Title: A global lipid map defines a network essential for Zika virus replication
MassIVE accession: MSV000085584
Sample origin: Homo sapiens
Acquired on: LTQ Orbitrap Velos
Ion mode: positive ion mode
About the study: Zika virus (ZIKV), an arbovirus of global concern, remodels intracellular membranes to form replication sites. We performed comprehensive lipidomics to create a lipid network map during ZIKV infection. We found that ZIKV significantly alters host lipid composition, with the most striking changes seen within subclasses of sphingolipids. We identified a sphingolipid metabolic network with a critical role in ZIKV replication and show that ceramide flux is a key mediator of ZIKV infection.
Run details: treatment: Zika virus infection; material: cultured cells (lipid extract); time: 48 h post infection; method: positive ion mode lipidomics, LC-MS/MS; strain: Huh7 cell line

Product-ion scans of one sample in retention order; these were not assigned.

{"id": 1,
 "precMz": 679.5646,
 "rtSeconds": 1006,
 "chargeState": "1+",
 "peak_list": [[184.0071,999],[185.0165,357],[185.9915,134],[661.5210,53]]}

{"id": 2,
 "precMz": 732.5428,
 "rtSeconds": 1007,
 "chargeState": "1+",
 "peak_list": [[184.0125,999],[184.9919,270],[186.0270,104]]}

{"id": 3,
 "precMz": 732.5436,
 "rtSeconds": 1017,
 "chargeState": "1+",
 "peak_list": [[184.0311,999],[185.0146,275],[186.0341,116]]}

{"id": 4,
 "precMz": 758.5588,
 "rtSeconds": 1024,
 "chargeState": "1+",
 "peak_list": [[184.0867,999],[185.0901,251],[186.1074,104]]}

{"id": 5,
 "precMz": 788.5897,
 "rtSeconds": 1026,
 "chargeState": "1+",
 "peak_list": [[603.5259,779],[647.5125,341],[730.5361,999]]}

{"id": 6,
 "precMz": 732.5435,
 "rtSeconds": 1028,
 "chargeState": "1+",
 "peak_list": [[184.0625,999],[185.0732,306],[186.1027,104]]}

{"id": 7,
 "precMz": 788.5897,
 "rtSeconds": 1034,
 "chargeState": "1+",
 "peak_list": [[603.5856,954],[647.5518,999],[730.6154,340]]}

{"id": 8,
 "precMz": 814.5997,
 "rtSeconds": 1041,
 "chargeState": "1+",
 "peak_list": [[627.5693,127],[628.5666,232],[629.4956,999],[756.5079,141]]}

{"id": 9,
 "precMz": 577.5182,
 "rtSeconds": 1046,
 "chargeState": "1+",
 "peak_list": [[123.0679,22],[135.0580,38],[137.1197,28],[149.1701,25],[151.1628,22],[219.2774,40],[237.2073,161],[239.1957,55],[247.3093,31],[265.2300,159],[267.2689,60],[313.2576,67],[321.2937,26],[339.3431,43],[341.2648,999],[342.2786,55],[503.4534,30],[577.5098,580]]}

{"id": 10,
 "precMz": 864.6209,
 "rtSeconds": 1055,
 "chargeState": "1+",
 "peak_list": [[502.3394,34],[520.5250,34],[538.3873,36],[560.2841,69],[580.1516,73],[679.5174,999],[680.2388,38],[723.4967,179],[763.4045,51],[779.5994,34],[782.5608,38],[804.5515,29],[805.6888,35],[806.5762,995],[812.5641,26],[821.4106,41],[846.4384,48],[855.9689,28]]}

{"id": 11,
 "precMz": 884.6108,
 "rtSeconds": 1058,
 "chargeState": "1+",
 "peak_list": [[183.9880,120],[258.0966,468],[624.8760,20],[627.5804,999],[699.7687,23],[783.6360,418],[784.6620,23],[796.4395,48],[797.5854,92],[804.3525,28],[824.6465,45],[826.6503,67],[863.1743,20]]}

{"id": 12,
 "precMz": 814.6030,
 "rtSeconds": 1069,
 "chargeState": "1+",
 "peak_list": [[627.6083,102],[628.6536,179],[629.5660,999],[673.5443,244],[756.5667,515]]}

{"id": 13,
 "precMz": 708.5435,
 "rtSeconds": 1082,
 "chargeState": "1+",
 "peak_list": [[124.9999,23],[184.0734,999],[185.0770,260],[186.0777,102]]}

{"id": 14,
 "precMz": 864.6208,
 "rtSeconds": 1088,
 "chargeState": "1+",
 "peak_list": [[520.6516,27],[521.5305,61],[522.5145,69],[539.5260,24],[679.6895,526],[806.6045,999],[846.6522,325]]}

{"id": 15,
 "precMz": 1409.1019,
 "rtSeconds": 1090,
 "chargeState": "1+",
 "peak_list": [[685.6130,30],[703.5901,766],[704.6345,276],[705.6105,197],[706.5510,831],[717.5856,36],[720.6411,75],[886.6637,105],[887.6855,210],[888.8007,238],[889.6344,999]]}

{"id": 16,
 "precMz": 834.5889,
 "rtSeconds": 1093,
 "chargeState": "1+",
 "peak_list": [[183.9965,999],[184.9951,271],[186.0017,101],[649.6086,49],[747.4783,21]]}

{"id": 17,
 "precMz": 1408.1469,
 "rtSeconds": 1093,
 "peak_list": [[686.5352,25],[703.6616,830],[704.5883,999],[705.5635,379],[717.5972,25],[718.7094,53],[886.6467,429],[887.6300,749],[888.6400,342]]}

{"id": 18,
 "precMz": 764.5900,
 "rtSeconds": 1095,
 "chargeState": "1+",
 "peak_list": [[184.0203,111],[579.5093,74],[623.5099,999],[706.5400,233]]}

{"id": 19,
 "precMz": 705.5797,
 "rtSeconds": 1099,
 "peak_list": [[184.0733,999],[185.0770,266],[186.0776,118]]}

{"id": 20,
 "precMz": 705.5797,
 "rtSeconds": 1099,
 "peak_list": [[184.0799,999],[185.0967,311],[186.0866,151],[687.6996,149]]}

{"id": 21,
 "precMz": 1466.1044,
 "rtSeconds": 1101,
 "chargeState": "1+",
 "peak_list": [[732.5739,659],[733.5616,999],[734.5400,526],[746.6082,90],[747.5985,144],[748.5503,63],[915.6146,27],[916.6245,55],[917.5939,40],[1407.0269,57]]}

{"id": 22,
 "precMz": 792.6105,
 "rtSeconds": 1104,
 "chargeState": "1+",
 "peak_list": [[146.9818,224],[184.0734,999],[218.8964,22],[302.3396,23],[312.1071,26],[375.3951,22],[392.9322,24],[549.4954,38],[551.6887,26],[571.4716,27],[576.2962,22],[587.5054,93],[598.0475,26],[608.8298,22],[609.4860,177],[640.9077,26],[651.5245,37],[733.4692,51]]}

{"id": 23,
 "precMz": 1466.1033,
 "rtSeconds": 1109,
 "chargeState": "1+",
 "peak_list": [[732.6030,511],[733.5803,999],[734.5643,556],[746.5949,53],[747.6946,154],[748.6943,70],[915.6602,27],[916.6562,67],[917.6681,40],[1407.0267,61]]}

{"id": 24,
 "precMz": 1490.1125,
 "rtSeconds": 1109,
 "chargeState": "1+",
 "peak_list": [[732.5401,885],[746.5458,132],[758.5364,999],[772.5481,125],[915.6758,52],[941.6097,55],[1431.0790,50]]}

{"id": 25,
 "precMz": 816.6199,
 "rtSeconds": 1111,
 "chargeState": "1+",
 "peak_list": [[629.5609,108],[630.6198,169],[631.5587,999],[675.5953,300],[756.8169,52],[757.7130,52],[758.5567,958],[773.5148,31]]}

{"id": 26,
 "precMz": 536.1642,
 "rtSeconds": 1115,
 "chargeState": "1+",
 "peak_list": [[147.0657,165],[149.0450,573],[167.0555,75],[221.0845,158],[223.0636,106],[225.0432,51],[239.0950,40],[281.0511,999],[299.0618,791],[326.9660,156],[341.0180,161],[344.9767,238],[355.0702,35],[359.0286,123],[415.0368,372]]}

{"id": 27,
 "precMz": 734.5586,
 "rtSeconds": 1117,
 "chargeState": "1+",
 "peak_list": [[184.0498,999],[185.0522,299],[186.0753,119]]}

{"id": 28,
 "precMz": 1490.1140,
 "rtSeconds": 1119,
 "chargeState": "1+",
 "peak_list": [[732.4859,868],[746.4940,134],[758.5206,999],[772.5199,147],[915.5002,41],[941.6239,57],[1431.0206,58]]}

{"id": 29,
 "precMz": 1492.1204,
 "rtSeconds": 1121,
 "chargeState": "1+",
 "peak_list": [[732.5250,532],[733.5532,891],[734.5123,435],[746.5341,72],[747.5787,119],[748.5427,72],[758.5292,552],[759.5580,999],[760.5450,524],[772.5197,82],[773.5635,147],[774.5565,58],[915.7076,27],[916.6027,58],[917.6880,32],[942.6429,66],[943.6666,43],[1433.0884,96]]}

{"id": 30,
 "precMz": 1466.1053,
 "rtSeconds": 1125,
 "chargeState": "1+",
 "peak_list": [[732.5776,609],[733.5756,999],[734.5526,566],[746.6102,86],[747.5810,159],[748.5800,74],[915.6116,34],[916.5914,67],[917.5955,34],[1407.1296,55]]}

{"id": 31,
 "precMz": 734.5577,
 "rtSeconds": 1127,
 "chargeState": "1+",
 "peak_list": [[184.0916,999],[185.0928,282],[186.0733,122]]}

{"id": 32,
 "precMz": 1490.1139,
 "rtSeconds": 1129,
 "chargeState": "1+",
 "peak_list": [[732.4860,939],[746.5237,147],[758.5031,999],[772.5210,148],[915.5287,59],[941.5474,64],[1430.9800,62]]}

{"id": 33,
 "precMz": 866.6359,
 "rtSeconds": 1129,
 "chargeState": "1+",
 "peak_list": [[540.6124,55],[541.5589,105],[542.5490,156],[681.5696,88],[703.6173,22],[704.5444,22],[808.6093,999]]}

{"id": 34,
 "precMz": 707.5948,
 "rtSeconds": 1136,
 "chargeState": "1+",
 "peak_list": [[124.9997,26],[184.0733,999],[185.0768,264],[186.0776,103]]}

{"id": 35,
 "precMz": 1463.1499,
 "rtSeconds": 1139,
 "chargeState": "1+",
 "peak_list": [[705.5667,577],[719.6182,37],[758.5309,999],[772.5491,97],[941.5604,910]]}

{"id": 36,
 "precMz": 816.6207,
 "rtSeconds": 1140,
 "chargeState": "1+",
 "peak_list": [[629.8856,32],[631.5496,323],[675.5664,323],[757.7050,22],[758.5624,999],[759.3392,24]]}

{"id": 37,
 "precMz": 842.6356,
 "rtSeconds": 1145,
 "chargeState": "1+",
 "peak_list": [[655.6530,36],[657.5739,434],[701.5161,114],[783.5550,128],[784.5914,999]]}

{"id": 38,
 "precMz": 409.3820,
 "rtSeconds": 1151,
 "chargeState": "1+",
 "peak_list": [[163.1139,443],[177.1563,483],[187.1725,459],[189.1675,554],[191.1699,610],[203.1626,474],[215.1671,690],[217.1781,895],[229.2027,999],[231.1808,791],[257.2074,733],[259.2264,471],[271.2339,659],[285.2486,915],[299.2615,739],[313.2631,672],[339.3150,520],[353.3284,570]]}

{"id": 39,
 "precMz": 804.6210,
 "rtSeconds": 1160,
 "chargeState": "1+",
 "peak_list": [[152.1186,47],[179.9825,58],[184.0732,999],[215.2440,44],[321.2103,65],[329.9705,43],[343.1946,669],[377.3015,60],[382.2115,45],[457.2027,919],[475.2137,434],[479.1854,110],[500.2278,47],[605.5474,63],[607.6594,48],[621.4772,74],[663.5306,123],[774.0840,50]]}

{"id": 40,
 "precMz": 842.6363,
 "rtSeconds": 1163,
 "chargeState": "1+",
 "peak_list": [[655.6984,35],[656.7055,86],[657.5999,480],[701.5494,999],[784.6653,564]]}

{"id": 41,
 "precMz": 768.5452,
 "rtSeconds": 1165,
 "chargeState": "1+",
 "peak_list": [[95.0854,29],[109.1012,21],[146.9819,999],[184.0733,190],[339.2894,50],[340.2928,74],[341.2958,36],[453.2386,25],[563.5035,482],[585.4850,651],[626.5233,20],[627.5258,142],[709.4780,188],[768.5515,64]]}

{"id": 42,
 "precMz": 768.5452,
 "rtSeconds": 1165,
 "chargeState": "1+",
 "peak_list": [[585.5461,175],[625.6011,65],[626.7311,149],[627.5947,682],[709.5169,999]]}

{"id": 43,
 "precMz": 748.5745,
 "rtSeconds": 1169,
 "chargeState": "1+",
 "peak_list": [[184.0825,999],[185.0812,290],[186.1891,113],[364.2916,53],[385.2322,24],[624.6349,61]]}

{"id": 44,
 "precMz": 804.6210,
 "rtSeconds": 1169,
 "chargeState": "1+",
 "peak_list": [[90.9796,52],[95.0855,64],[184.0733,999],[291.7212,53],[343.1938,149],[348.1792,54],[412.2155,57],[457.2013,226],[475.2147,86],[528.3510,98],[529.3444,80],[601.5200,61],[619.5753,58],[621.4849,88],[663.5329,493],[727.7479,54],[755.5116,56]]}

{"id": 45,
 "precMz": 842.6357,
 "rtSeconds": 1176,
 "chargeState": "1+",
 "peak_list": [[655.5724,45],[656.6085,48],[657.6509,670],[701.5851,999],[783.4441,32],[784.6531,376]]}

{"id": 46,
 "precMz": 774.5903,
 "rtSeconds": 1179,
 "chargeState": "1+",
 "peak_list": [[184.0551,999],[185.0598,234],[186.0770,63],[385.3453,44],[390.2825,150],[650.5519,52],[756.6163,38]]}

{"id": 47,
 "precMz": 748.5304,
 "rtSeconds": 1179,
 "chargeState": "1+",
 "peak_list": [[184.0147,250],[185.0252,79],[186.0051,26],[266.2681,38],[364.2144,999],[385.2028,365],[607.4684,26],[730.4917,118]]}

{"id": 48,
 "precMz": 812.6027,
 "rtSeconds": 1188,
 "peak_list": [[184.0297,724],[185.0531,182],[186.0580,50],[207.9655,108],[605.6422,120],[627.5435,999],[714.5449,69],[725.5523,102],[754.3869,271]]}

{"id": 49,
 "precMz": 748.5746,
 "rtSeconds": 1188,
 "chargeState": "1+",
 "peak_list": [[184.0599,999],[185.0322,291],[186.0335,111],[364.2362,242],[385.2530,84],[624.4789,38],[730.5545,37]]}

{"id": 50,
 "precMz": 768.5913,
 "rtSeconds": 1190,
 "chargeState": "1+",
 "peak_list": [[184.0128,450],[585.4580,28],[625.5369,68],[626.6590,231],[627.5084,999],[709.4512,148]]}

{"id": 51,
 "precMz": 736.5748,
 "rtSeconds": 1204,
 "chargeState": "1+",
 "peak_list": [[184.0735,999],[185.0770,248],[186.0777,101]]}

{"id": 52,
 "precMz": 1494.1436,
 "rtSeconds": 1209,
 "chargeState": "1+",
 "peak_list": [[734.5494,930],[748.5892,148],[760.5703,999],[774.5821,140],[917.5902,66],[943.5970,57],[1435.0834,59]]}

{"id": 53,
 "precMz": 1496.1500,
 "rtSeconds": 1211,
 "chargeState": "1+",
 "peak_list": [[734.6672,615],[735.6456,952],[736.6268,533],[748.6494,97],[749.6704,136],[750.7131,82],[760.6661,628],[761.6422,999],[762.6499,569],[774.6440,79],[775.7499,166],[776.6968,104],[917.7598,28],[918.7773,60],[919.7654,34],[944.8022,68],[945.7426,60],[1437.1986,143]]}

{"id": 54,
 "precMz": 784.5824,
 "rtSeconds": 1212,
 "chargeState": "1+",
 "peak_list": [[184.1011,979],[599.6566,34],[600.5619,176],[601.6437,89],[723.5937,105],[724.5779,999],[725.5552,538]]}

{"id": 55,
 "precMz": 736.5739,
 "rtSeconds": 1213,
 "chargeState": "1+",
 "peak_list": [[125.0000,20],[184.0734,999],[185.0770,250],[186.0777,110]]}

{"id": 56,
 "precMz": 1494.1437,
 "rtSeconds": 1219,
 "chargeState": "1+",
 "peak_list": [[734.5220,930],[748.5883,131],[760.5476,999],[774.5862,143],[917.6348,49],[943.5961,58],[944.7244,22],[1435.0834,69]]}

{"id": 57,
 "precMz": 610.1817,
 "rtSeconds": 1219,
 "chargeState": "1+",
 "peak_list": [[147.0657,51],[149.0450,214],[167.0555,27],[221.0846,386],[225.0431,30],[239.0950,119],[266.9994,162],[281.0512,236],[285.0098,328],[299.0620,190],[326.9662,39],[344.9769,60],[355.0703,999],[400.9852,204],[415.0370,100],[418.9959,63]]}

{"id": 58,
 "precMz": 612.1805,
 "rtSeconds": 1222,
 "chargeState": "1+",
 "peak_list": [[149.0450,342],[221.0844,465],[222.0849,141],[223.0809,197],[239.0947,156],[266.9992,158],[268.9966,142],[281.0508,219],[283.0483,170],[285.0096,329],[286.0097,141],[287.0068,235],[299.0614,155],[355.0701,616],[356.0708,404],[357.0679,999],[402.9828,225],[417.0342,139]]}

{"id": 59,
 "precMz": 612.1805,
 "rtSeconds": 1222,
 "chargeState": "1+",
 "peak_list": [[221.0784,49],[266.9815,22],[281.0523,37],[283.0380,36],[355.0896,577],[356.0830,391],[357.0593,999],[371.1879,30],[373.0814,61],[579.1719,92],[595.0330,46]]}

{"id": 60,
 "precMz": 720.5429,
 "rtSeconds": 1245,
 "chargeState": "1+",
 "peak_list": [[577.5197,102],[578.6630,252],[579.4964,999]]}
